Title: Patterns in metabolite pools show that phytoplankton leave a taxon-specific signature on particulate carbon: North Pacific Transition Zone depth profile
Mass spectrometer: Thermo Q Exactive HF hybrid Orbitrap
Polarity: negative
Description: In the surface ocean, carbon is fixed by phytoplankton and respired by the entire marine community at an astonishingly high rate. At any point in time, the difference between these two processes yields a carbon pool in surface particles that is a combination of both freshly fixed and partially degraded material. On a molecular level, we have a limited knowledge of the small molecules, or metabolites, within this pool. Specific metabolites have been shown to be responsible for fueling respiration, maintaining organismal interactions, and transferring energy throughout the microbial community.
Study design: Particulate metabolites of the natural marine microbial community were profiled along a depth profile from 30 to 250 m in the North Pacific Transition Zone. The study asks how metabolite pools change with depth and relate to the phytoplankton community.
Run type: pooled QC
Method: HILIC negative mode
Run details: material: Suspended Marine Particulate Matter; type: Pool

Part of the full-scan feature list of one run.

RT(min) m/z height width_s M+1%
19.19 223.798 1.2e5 15 -
19.19 302.036 1.2e5 6 -
19.21 125.899 4.0e5 4 -
19.21 61.037 1.8e5 6 -
19.22 171.139 1.8e5 45 -
19.24 61.009 2.2e5 42 -
19.25 107.933 1.1e5 22 -
19.25 118.903 1.1e5 5 -
19.27 158.008 1.3e5 18 -
19.27 134.864 1.3e5 41 -
19.27 98.973 1.1e5 16 -
19.29 97.972 1.6e5 14 -
19.29 192.972 1.3e5 5 -
19.33 130.040 5.0e5 5 -
19.33 81.045 4.9e5 6 -
19.33 163.062 4.9e5 10 -
19.33 121.051 4.8e5 8 -
19.33 110.035 3.9e5 8 -
19.33 124.051 3.9e5 6 -
19.33 108.019 3.8e5 5 -
19.33 159.067 3.8e5 8 -
19.33 97.040 3.6e5 8 -
19.33 175.062 3.6e5 6 -
19.33 171.067 3.5e5 4 -
19.33 98.024 2.9e5 11 -
19.33 138.066 2.8e5 6 -
19.33 99.019 2.4e5 15 -
19.33 186.078 1.9e5 13 -
19.33 157.015 1.5e5 40 -
19.33 88.003 1.2e5 8 -
19.33 119.024 1.2e5 8 -
19.35 143.071 1.4e5 30 -
19.38 61.009 2.6e5 12 -
19.42 238.892 3.9e5 12 -
19.44 346.873 3.7e5 52 -
19.44 118.941 1.5e5 18 -
19.44 100.039 1.4e5 9 -
19.49 61.027 2.9e5 18 -
19.52 60.957 3.6e5 80 -
19.55 60.974 2.0e5 7 -
19.59 60.957 3.0e5 5 -
19.59 134.981 2.3e5 55 -
19.59 60.974 1.8e5 16 -
19.61 165.019 1.2e5 7 -
19.62 85.028 1.4e5 8 -
19.64 157.051 1.6e5 9 -
19.65 223.798 1.3e5 27 -
19.65 99.019 1.1e5 5 -
19.67 95.024 2.7e5 3 -
19.67 162.067 1.6e5 11 -
19.69 60.980 2.4e5 15 -
19.69 107.933 1.8e5 10 -
19.70 61.002 4.3e5 8 -
19.70 227.553 2.1e5 62 -
19.70 61.037 1.3e5 7 -
19.70 138.019 1.2e5 27 -
19.73 114.019 1.1e5 30 -
19.76 60.979 2.0e5 11 -
19.78 213.073 9.6e4 15 -
19.79 125.899 4.2e5 6 -
19.79 88.003 1.2e5 18 -
19.82 227.556 2.0e5 17 -
19.82 144.975 8.7e4 11 -
19.84 134.864 1.2e5 8 -
19.85 61.027 3.8e5 55 -
19.85 171.067 2.4e5 22 -
19.85 93.008 1.6e5 6 -
19.85 202.073 1.2e5 9 -
19.85 85.028 1.1e5 9 -
19.87 192.972 1.7e5 43 -
19.87 112.998 9.1e4 8 -
19.89 162.067 1.4e5 6 -
19.92 118.040 2.7e5 22 -
19.93 61.010 1.3e5 6 -
19.93 107.933 1.0e5 9 -
19.95 61.009 2.3e5 39 -
19.99 108.019 2.6e5 11 -
19.99 66.009 2.3e5 9 -
19.99 227.553 2.2e5 17 -
19.99 125.035 2.0e5 24 -
19.99 60.975 1.9e5 19 -
19.99 114.019 1.6e5 20 -
19.99 189.078 1.5e5 29 -
19.99 96.008 1.3e5 5 -
20.02 65.013 2.5e5 16 -
20.02 166.062 1.5e5 8 -
20.02 137.035 1.3e5 15 -
20.02 171.138 1.2e5 10 -
20.02 136.939 1.0e5 16 -
20.04 129.091 1.9e5 25 -
20.05 132.867 1.1e5 19 -
20.07 145.051 5.2e5 15 -
20.07 175.062 3.2e5 7 -
20.07 157.051 2.4e5 11 -
20.07 65.997 1.9e5 19 -
20.07 93.008 1.8e5 12 -
20.07 97.040 1.8e5 24 -
20.07 177.078 1.7e5 9 -
20.07 99.019 1.5e5 17 -
20.07 107.933 1.1e5 7 -
20.09 61.037 1.5e5 13 -
20.09 111.055 1.5e5 18 -
20.10 61.018 5.1e5 7 -
20.12 110.035 1.9e5 24 -
20.12 94.029 1.4e5 9 -
20.12 160.051 1.0e5 10 -
20.13 131.036 3.9e5 11 -
20.13 190.975 3.8e5 123 -
20.13 61.009 2.0e5 29 -
20.13 139.006 1.2e5 25 -
20.13 186.078 1.2e5 12 -
20.13 111.019 1.1e5 16 -
20.15 191.975 1.6e5 105 -
20.16 125.899 5.3e5 26 -
20.16 117.018 1.4e5 9 -
20.18 138.019 1.2e5 10 -
20.19 60.979 1.8e5 7 -
20.21 97.972 1.3e5 23 -
20.21 118.903 1.2e5 16 -
20.22 216.830 1.2e5 9 -
20.22 184.938 9.5e4 6 -
20.24 118.040 2.7e5 9 -
20.24 302.037 7.6e4 10 -
20.26 76.990 5.2e5 331 -
20.26 227.555 2.3e5 45 -
20.26 88.003 1.3e5 22 -
20.27 249.977 1.5e5 65 -
20.27 93.000 9.7e4 7 -
20.29 134.864 1.1e5 4 -
20.29 98.973 8.2e4 6 -
20.30 157.015 1.4e5 32 -
20.30 226.054 9.0e4 10 -
20.36 148.051 4.6e5 12 -
20.36 91.021 3.6e5 46 -
20.36 138.066 2.0e5 14 -
20.38 61.018 4.7e5 10 -
20.38 132.867 1.8e5 13 -
20.39 133.984 2.5e5 93 -
20.39 61.008 2.1e5 23 -
20.39 118.903 1.1e5 18 -
20.41 60.974 1.8e5 20 -
20.41 107.933 1.3e5 11 -
20.41 216.831 1.0e5 13 -
20.42 111.056 1.3e5 8 -
20.42 205.832 1.3e5 11 -
20.42 158.008 1.0e5 18 -
20.46 102.988 3.6e5 138 -
20.46 107.024 2.9e5 18 -
20.46 127.896 2.5e5 21 -
20.46 189.078 1.8e5 9 -
20.46 137.035 1.3e5 6 -
20.46 223.798 1.1e5 21 -
20.47 129.055 2.2e5 5 -
20.47 116.906 1.1e5 26 -
20.50 101.035 1.6e5 48 -
20.55 61.036 3.4e5 11 -
20.56 60.978 1.9e5 6 -
20.58 134.864 8.8e4 11 -
20.61 125.899 4.5e5 38 -
20.61 139.006 1.5e5 14 -
20.64 105.045 3.3e5 14 -
20.64 171.067 2.8e5 7 -
20.64 93.008 2.3e5 11 -
20.64 149.046 1.8e5 12 -
20.64 187.062 1.3e5 19 -
20.64 99.019 1.2e5 5 -
20.67 60.957 3.4e5 26 -
20.69 302.035 1.0e5 16 -
20.70 206.952 2.1e5 53 -
20.70 174.974 8.1e4 7 -
20.72 111.055 1.6e5 7 -
20.75 132.867 1.5e5 6 -
20.75 100.040 1.1e5 6 -
20.76 64.000 1.4e5 14 -
20.78 61.009 1.8e5 54 -
20.78 186.078 1.0e5 10 -
20.80 145.051 4.4e5 5 -
20.80 65.997 3.5e5 5 -
20.80 122.035 3.4e5 6 -
20.80 121.040 2.1e5 18 -
20.80 137.035 1.9e5 13 -
20.80 184.007 8.3e4 6 -
20.81 138.066 1.6e5 13 -
20.81 138.019 1.1e5 8 -
20.83 88.003 1.7e5 27 -
20.83 139.006 8.8e4 6 -
20.84 61.017 5.2e5 5 -
20.89 256.947 1.7e5 76 -
20.92 61.027 3.8e5 58 -
20.92 158.008 1.1e5 6 -
20.93 116.906 1.1e5 13 -
20.95 65.997 3.4e5 18 -
20.95 133.051 3.1e5 26 -
20.95 189.078 2.4e5 7 -
20.95 227.553 2.4e5 46 -
20.95 157.051 2.3e5 6 -
20.95 149.046 2.1e5 28 -
20.95 177.078 1.3e5 14 -
20.95 118.903 1.2e5 20 -
20.96 148.961 2.7e5 25 -
20.96 172.062 1.5e5 17 -
21.01 164.046 1.5e5 6 -
21.03 60.980 2.0e5 6 -
21.04 108.019 2.3e5 21 -
21.04 161.046 1.3e5 12 -
21.06 122.035 4.7e5 10 -
21.06 98.024 3.2e5 20 -
21.06 111.055 2.8e5 5 -
21.06 146.035 1.7e5 10 -
21.06 283.265 1.6e5 20 -
21.06 186.078 1.5e5 19 -
21.06 116.906 1.3e5 19 -
21.06 113.035 1.2e5 21 -
21.06 166.062 1.2e5 11 -
21.07 107.933 1.3e5 8 -
21.07 223.798 1.0e5 10 -
21.10 60.974 2.3e5 15 -
21.10 89.023 2.2e5 167 -
21.10 100.039 1.3e5 19 -
21.12 102.055 8.8e4 6 -
21.17 72.992 1.2e5 5 -
21.18 118.040 3.8e5 10 -
21.18 138.066 2.1e5 6 -
21.18 137.035 1.9e5 15 -
21.18 249.977 1.5e5 8 -
21.18 146.035 1.2e5 6 -
21.18 173.083 9.4e4 7 -
21.20 61.005 2.1e5 18 -
21.20 114.019 1.4e5 23 -
21.20 184.007 8.6e4 6 -
21.21 213.074 1.1e5 7 -
21.23 116.024 1.3e5 11 -
21.24 146.072 9.0e4 7 -
21.27 91.039 9.0e4 9 -
21.30 172.976 2.2e5 38 -
21.32 94.029 1.8e5 12 -
21.32 107.933 7.5e4 6 -
21.35 60.974 1.6e5 17 -
21.35 118.903 1.2e5 9 -
21.37 171.139 1.4e5 78 -
21.37 138.066 1.3e5 16 -
21.41 74.024 3.0e5 46 -
21.41 189.078 1.5e5 22 -
21.41 177.078 1.4e5 6 -
21.41 137.035 1.3e5 10 -
21.43 249.977 1.3e5 8 -
21.44 112.998 8.4e4 6 -
21.46 93.008 2.0e5 19 -
21.46 90.009 1.7e5 6 -
21.46 60.979 1.7e5 10 -
21.46 143.071 1.2e5 16 -
21.47 96.008 1.2e5 5 -
21.47 184.007 8.8e4 8 -
21.49 61.027 3.7e5 16 -
21.49 166.062 1.2e5 11 -
21.50 113.035 1.1e5 13 -
21.54 101.035 1.8e5 33 -
21.54 186.078 1.3e5 20 -
21.54 139.006 1.0e5 7 -
21.55 238.949 1.4e5 14 -
21.55 283.265 1.3e5 21 -
21.55 116.906 1.2e5 17 -
21.58 171.139 1.1e5 15 -
21.60 61.027 3.6e5 25 -
21.61 81.045 2.8e5 10 -
21.61 60.977 1.8e5 16 -
21.63 61.009 2.0e5 17 -
21.63 199.170 1.0e5 8 -
21.64 60.980 1.8e5 6 -
21.66 60.948 4.1e5 20 -
21.67 163.062 5.4e5 7 -
21.67 105.045 5.0e5 6 -
21.67 130.040 4.3e5 11 -
21.67 159.067 4.1e5 7 -
21.67 107.043 4.1e5 6 -
21.67 97.040 4.1e5 5 -
21.67 124.051 3.8e5 8 -
21.67 121.040 3.7e5 6 -
21.67 99.019 3.7e5 6 -
21.67 125.035 3.6e5 6 -
21.67 171.067 3.5e5 4 -
21.67 150.067 3.4e5 9 -
21.67 138.066 3.3e5 6 -
21.67 110.035 3.2e5 8 -
21.67 98.024 3.1e5 7 -
21.67 164.046 3.0e5 8 -
21.67 111.055 3.0e5 5 -
21.67 111.019 2.9e5 9 -
21.67 147.067 2.9e5 6 -
21.67 152.046 2.7e5 6 -
21.67 162.067 2.7e5 7 -
21.67 173.046 2.0e5 6 -
21.67 119.024 1.8e5 20 -
21.67 198.078 1.4e5 12 -
21.67 259.920 1.1e5 5 -
21.67 138.019 9.9e4 12 -
21.69 61.002 4.0e5 6 -
21.71 116.959 1.2e5 13 -
21.72 156.942 3.3e5 12 -
21.72 249.977 1.6e5 13 -
21.74 134.864 2.9e5 5 -
21.75 132.867 3.8e5 9 -
21.75 60.974 1.8e5 15 -
21.75 262.908 1.6e5 12 -
21.75 142.962 1.4e5 13 -
21.75 114.985 1.3e5 5 -
21.75 112.998 1.0e5 6 -
21.77 125.899 3.7e5 41 -
21.78 244.906 2.4e5 9 -
21.80 105.935 2.8e5 13 -
21.80 310.878 2.8e5 7 -
21.80 204.913 2.3e5 12 -
21.80 328.880 1.9e5 6 -
21.80 458.860 1.7e5 10 -
21.81 378.874 2.6e5 12 -
21.81 291.896 2.2e5 4 -
21.83 352.895 5.3e5 12 -
21.83 416.843 2.6e5 10 -
21.83 390.374 2.6e5 4 -
21.83 304.404 2.4e5 9 -
21.84 250.921 5.4e5 12 -
21.84 524.832 2.7e5 11 -
21.84 107.043 2.1e5 6 -
21.84 186.078 1.5e5 5 -
21.84 248.914 1.3e5 4 -
21.86 442.853 4.7e5 9 -
21.86 515.832 4.1e5 8 -
21.86 311.892 2.6e5 6 -
21.86 364.874 2.2e5 5 -
21.86 350.870 1.7e5 11 -
21.87 158.944 3.8e5 11 -
21.87 142.930 1.9e5 10 -
21.88 436.845 3.4e5 9 -
21.88 257.931 3.0e5 11 -
21.88 486.856 2.4e5 8 -
21.88 725.809 2.3e5 7 -
21.88 418.905 1.7e5 7 -
21.88 82.974 1.6e5 9 -
21.90 273.926 3.7e5 8 -
21.90 446.874 3.5e5 7 -
21.90 480.854 2.9e5 8 -
21.90 152.977 2.4e5 10 -
21.90 535.861 2.3e5 7 -
21.90 234.945 2.2e5 7 -
21.90 357.908 2.0e5 5 -
21.91 683.816 4.5e5 5 -
21.91 826.733 4.3e5 7 -
21.91 648.120 4.2e5 4 -
21.91 394.852 4.1e5 12 -
21.91 767.750 3.5e5 7 -
21.91 227.550 3.4e5 12 -
21.91 408.856 3.3e5 8 -
21.91 588.842 3.1e5 6 -
21.91 108.006 3.1e5 7 -
21.91 555.809 3.0e5 5 -
21.91 738.114 3.0e5 6 -
21.91 102.989 2.9e5 9 -
21.91 357.387 2.6e5 10 -
21.91 92.927 2.3e5 7 -
21.91 518.845 2.0e5 5 -
21.93 424.892 4.3e5 9 -
21.93 747.789 4.0e5 4 -
21.93 548.821 3.9e5 4 -
21.93 397.861 3.9e5 7 -
21.93 772.246 3.6e5 4 -
21.93 633.297 3.5e5 7 -
21.93 730.786 3.4e5 4 -
21.93 727.780 3.2e5 4 -
21.93 460.825 2.8e5 9 -
21.94 705.799 5.3e5 5 -
21.94 780.759 4.5e5 4 -
21.94 344.878 4.4e5 8 -
21.94 340.910 4.1e5 9 -
21.94 454.353 3.8e5 7 -
21.94 161.975 3.3e5 7 -
21.94 838.059 3.1e5 4 -
21.94 487.845 3.0e5 5 -
21.94 746.756 3.0e5 4 -
21.94 886.728 2.7e5 4 -
21.94 423.871 2.6e5 7 -
21.94 120.948 2.4e5 11 -
21.94 602.307 2.1e5 6 -
